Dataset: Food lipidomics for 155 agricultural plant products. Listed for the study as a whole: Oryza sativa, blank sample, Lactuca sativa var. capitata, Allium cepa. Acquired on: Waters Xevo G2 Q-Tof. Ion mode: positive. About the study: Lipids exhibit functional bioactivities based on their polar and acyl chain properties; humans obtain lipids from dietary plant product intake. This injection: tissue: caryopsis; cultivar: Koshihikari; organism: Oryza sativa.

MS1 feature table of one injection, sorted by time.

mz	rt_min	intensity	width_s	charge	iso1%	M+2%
1030.869	6.96	9.9e2	7	-	-	-
985.815	6.96	8.5e2	8	-	-	-
984.828	6.96	8.5e2	6	-	-	-
155.110	6.96	7.7e2	11	-	-	-
237.176	6.96	6.7e2	10	-	-	-
942.806	6.97	1.4e3	9	-	-	-
169.084	6.97	1.3e3	20	-	-	-
938.749	6.97	7.5e2	6	-	-	-
928.789	6.99	1.6e3	4	-	-	-
886.781	6.99	1.1e3	5	-	-	-
904.783	7.00	6.5e2	8	-	-	-
155.105	7.01	8.8e2	5	-	-	-
708.645	7.02	1.5e3	4	1	40	-
171.147	7.03	1.2e3	6	-	-	-
892.762	7.03	8.3e2	3	-	-	-
195.120	7.04	9.1e2	4	-	-	-
255.156	7.04	7.0e2	9	-	-	-
288.181	7.05	8.9e2	3	-	-	-
251.188	7.06	1.4e3	4	-	-	-
139.049	7.06	7.3e2	4	-	-	-
420.328	7.06	7.2e2	4	-	-	-
834.745	7.06	6.6e2	6	-	-	-
229.146	7.06	6.2e2	2	-	-	-
393.281	7.06	9.8e2	3	-	-	-
371.313	7.06	7.8e2	23	-	-	-
919.821	7.06	7.0e2	4	-	-	-
652.667	7.07	1.0e3	3	-	-	-
726.645	7.07	9.8e2	3	-	-	-
141.092	7.07	1.2e3	1	-	-	-
697.645	7.07	1.2e3	7	-	-	-
211.133	7.07	1.2e3	7	-	-	-
905.780	7.07	1.1e3	2	-	-	-
907.810	7.07	7.6e2	1	-	-	-
169.120	7.07	7.4e2	3	-	-	-
935.801	7.07	7.1e2	2	-	-	-
123.080	7.07	6.8e2	23	-	-	-
413.266	7.07	6.5e2	4	-	-	-
902.771	7.07	6.1e2	8	-	-	-
906.779	7.08	1.3e3	12	2	81	-
207.158	7.08	8.0e2	4	-	-	-
428.380	7.08	7.0e2	10	-	-	-
449.336	7.09	1.3e3	10	-	-	-
867.774	7.10	1.7e3	7	-	-	-
193.144	7.10	8.7e2	9	-	-	-
878.789	7.10	8.7e2	6	-	-	-
858.745	7.10	8.5e2	8	-	-	-
338.344	7.10	8.2e2	4	-	-	-
958.815	7.10	6.6e2	6	-	-	-
211.097	7.10	6.5e2	8	-	-	-
906.260	7.11	7.3e2	5	-	-	-
187.096	7.11	6.6e2	15	-	-	-
870.739	7.12	1.7e3	8	-	-	-
885.697	7.12	1.3e3	6	-	-	-
871.727	7.12	9.8e2	5	-	-	-
908.274	7.12	8.4e2	10	-	-	-
207.163	7.12	8.0e2	13	-	-	-
726.624	7.12	7.7e2	9	-	-	-
209.157	7.12	7.2e2	7	-	-	-
904.796	7.16	1.7e3	6	1	51	-
151.096	7.16	9.1e2	10	-	-	-
169.092	7.16	8.5e2	7	-	-	-
117.089	7.16	8.1e2	8	-	-	-
293.172	7.16	6.4e2	5	-	-	-
956.805	7.19	8.0e2	6	-	-	-
961.836	7.19	7.2e2	9	-	-	-
860.770	7.19	6.2e2	9	-	-	-
847.295	7.25	1.1e3	6	-	-	-
926.787	7.25	9.7e2	8	-	-	-
938.762	7.25	7.7e2	7	-	-	-
836.648	7.25	7.2e2	6	-	-	-
836.739	7.27	1.0e3	11	-	-	-
939.735	7.27	8.2e2	8	-	-	-
201.118	7.27	6.4e2	6	-	-	-
169.087	7.29	1.5e3	26	-	-	-
938.720	7.29	1.2e3	8	-	-	-
961.848	7.29	8.4e2	11	-	-	-
225.147	7.29	6.8e2	10	-	-	-
903.774	7.30	1.4e3	5	-	-	-
919.836	7.30	1.2e3	11	-	-	-
1033.867	7.31	9.4e2	5	-	-	-
205.084	7.31	7.1e2	15	-	-	-
712.644	7.31	6.8e2	5	-	-	-
882.774	7.32	7.3e2	4	-	-	-
237.173	7.32	6.9e2	10	-	-	-
213.110	7.32	6.1e2	7	-	-	-
185.113	7.32	6.0e2	4	-	-	-
269.138	7.34	6.7e2	5	-	-	-
197.082	7.34	6.5e2	5	-	-	-
903.526	7.35	1.3e3	6	-	-	-
817.621	7.35	8.6e2	4	-	-	-
898.770	7.35	7.8e2	7	-	-	-
815.696	7.35	6.4e2	7	-	-	-
944.825	7.36	1.7e3	12	-	-	-
943.824	7.36	1.2e3	8	-	-	-
854.702	7.36	9.1e2	7	-	-	-
229.144	7.36	6.6e2	10	-	-	-
251.183	7.38	1.8e3	21	-	-	-
866.784	7.38	9.1e2	5	-	-	-
444.405	7.38	7.9e2	16	-	-	-
427.379	7.41	1.6e3	29	-	-	-
928.770	7.41	7.6e2	5	-	-	-
871.733	7.41	6.6e2	4	-	-	-
151.090	7.42	8.7e2	5	-	-	-
205.083	7.42	6.1e2	6	-	-	-
902.788	7.44	1.8e3	8	1	73	-
898.751	7.44	8.2e2	13	-	-	-
393.279	7.44	6.7e2	12	-	-	-
1005.865	7.44	6.4e2	7	-	-	-
395.362	7.45	1.2e3	12	-	-	-
166.958	7.45	9.6e2	6	-	-	-
958.790	7.45	7.3e2	10	-	-	-
151.097	7.45	7.3e2	9	-	-	-
932.811	7.45	6.2e2	5	-	-	-
288.178	7.45	6.1e2	4	-	-	-
902.779	7.46	1.5e3	12	-	-	-
985.826	7.46	9.9e2	8	1	50	-
397.379	7.48	8.1e2	6	-	-	-
937.709	7.48	7.5e2	9	-	-	-
764.672	7.49	1.5e3	6	1	57	-
957.828	7.49	1.5e3	11	-	-	-
903.767	7.49	1.4e3	5	1	56	-
1030.872	7.49	1.2e3	6	-	-	-
183.102	7.49	8.5e2	11	-	-	-
984.834	7.49	8.3e2	10	-	-	-
1002.838	7.49	7.8e2	6	-	-	-
1031.888	7.49	6.4e2	5	-	-	-
915.674	7.52	1.8e3	5	-	-	-
736.683	7.52	7.2e2	7	1	45	-
139.044	7.52	6.9e2	9	-	-	-
1031.853	7.52	6.9e2	8	-	-	-
237.168	7.52	6.8e2	5	-	-	-
477.372	7.52	6.1e2	4	-	-	-
167.111	7.53	1.4e3	7	-	-	-
897.758	7.53	1.2e3	11	-	-	-
866.770	7.53	1.2e3	5	1	22	-
982.286	7.53	1.2e3	5	-	-	-
698.665	7.53	1.1e3	8	-	-	-
944.747	7.53	1.0e3	4	-	-	-
444.398	7.53	7.1e2	6	-	-	-
195.127	7.53	6.6e2	4	-	-	-
211.098	7.53	6.3e2	5	-	-	-
765.706	7.54	6.6e2	8	-	-	-
876.746	7.54	6.2e2	6	-	-	-
211.131	7.55	9.2e2	16	-	-	-
981.285	7.56	1.3e3	6	-	-	-
185.116	7.56	8.7e2	16	-	-	-
980.284	7.56	8.2e2	7	-	-	-
309.227	7.56	7.9e2	3	-	-	-
841.685	7.56	7.7e2	5	-	-	-
894.811	7.58	1.1e3	10	-	-	-
726.684	7.58	7.6e2	6	-	-	-
923.776	7.59	1.3e3	14	-	-	-
680.692	7.59	8.5e2	5	-	-	-
842.710	7.59	6.0e2	6	-	-	-
420.320	7.60	1.4e3	4	-	-	-
229.204	7.60	1.1e3	2	-	-	-
726.670	7.60	6.7e2	6	-	-	-
413.265	7.60	6.2e2	12	-	-	-
958.830	7.60	6.1e2	6	-	-	-
149.932	7.60	1.7e3	5	-	-	-
227.128	7.60	1.5e3	34	-	-	-
752.680	7.60	1.2e3	10	-	-	-
729.638	7.60	1.1e3	3	-	-	-
791.685	7.60	1.1e3	9	1	35	-
371.318	7.60	7.7e2	21	-	-	-
225.112	7.61	6.4e2	2	-	-	-
616.565	7.62	6.5e2	4	-	-	-
399.344	7.63	1.4e3	9	1	29	-
211.134	7.63	1.1e3	19	-	-	-
752.707	7.63	7.8e2	8	-	-	-
945.824	7.64	1.1e3	3	-	-	-
960.835	7.64	9.7e2	4	-	-	-
227.203	7.64	7.7e2	4	-	-	-
920.325	7.64	7.6e2	7	-	-	-
933.788	7.65	1.4e3	9	-	-	-
960.808	7.65	1.2e3	7	-	-	-
293.191	7.65	9.5e2	6	-	-	-
870.738	7.65	9.2e2	6	-	-	-
260.151	7.65	6.4e2	9	-	-	-
934.812	7.67	1.6e3	7	-	-	-
885.703	7.67	9.3e2	6	-	-	-
913.708	7.67	9.2e2	10	-	-	-
898.701	7.67	8.5e2	4	-	-	-
907.825	7.67	7.3e2	6	-	-	-
141.091	7.67	7.2e2	8	-	-	-
914.690	7.67	7.0e2	6	-	-	-
867.779	7.67	6.4e2	6	-	-	-
949.811	7.67	6.1e2	5	-	-	-
115.074	7.68	7.6e2	6	-	-	-
1007.846	7.68	6.3e2	7	-	-	-
906.784	7.70	1.6e3	9	-	-	-
169.085	7.70	1.4e3	13	-	-	-
371.310	7.70	1.1e3	18	-	-	-
961.845	7.70	7.2e2	6	-	-	-
891.657	7.70	6.9e2	5	-	-	-
912.725	7.72	1.6e3	10	-	-	-
930.814	7.72	1.6e3	10	-	-	-
420.321	7.72	1.6e3	21	-	-	-
750.705	7.72	1.5e3	8	1	60	-
1032.868	7.72	1.3e3	9	-	-	-
